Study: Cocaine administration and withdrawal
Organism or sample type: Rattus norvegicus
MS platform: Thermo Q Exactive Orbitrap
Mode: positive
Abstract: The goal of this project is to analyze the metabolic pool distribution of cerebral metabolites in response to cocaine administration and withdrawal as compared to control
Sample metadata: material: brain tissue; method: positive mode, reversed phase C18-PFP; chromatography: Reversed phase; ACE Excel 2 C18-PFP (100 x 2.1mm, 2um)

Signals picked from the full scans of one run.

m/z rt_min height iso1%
988.3 5.52 4.6e4 -
476.3 5.52 4.5e4 -
292.3 5.52 4.2e4 -
314.3 5.52 4.2e4 -
311.3 5.52 3.8e4 -
987.4 5.52 3.6e4 -
857.7 5.52 3.2e4 -
829.7 5.52 3.2e4 -
338.4 5.52 3.2e4 -
383.4 5.52 2.9e4 -
684.5 5.52 2.9e4 -
674.9 5.52 2.8e4 -
639.9 5.52 4.0e4 -
591.8 5.52 3.0e4 -
447.3 5.52 2.9e4 -
689.2 5.52 2.9e4 -
342.3 5.52 2.9e4 -
776.7 5.53 5.8e4 -
442.3 5.53 5.3e4 -
712.3 5.53 4.2e4 -
619.6 5.53 3.1e4 -
775.7 5.53 3.1e4 -
709.2 5.53 3.0e4 -
287.3 5.53 3.0e4 -
685.7 5.53 2.8e4 -
904.7 5.53 2.8e4 -
316.2 5.54 6.6e4 -
308.4 5.54 5.9e4 -
677.6 5.54 5.2e4 -
921.5 5.54 4.1e4 -
708.0 5.54 3.9e4 -
592.6 5.54 3.3e4 -
920.6 5.54 3.0e4 -
856.6 5.54 2.8e4 -
744.4 5.54 2.8e4 -
641.3 5.54 1.0e5 -
981.1 5.54 6.4e4 -
844.5 5.54 4.4e4 -
443.4 5.54 3.6e4 -
626.3 5.54 2.9e4 -
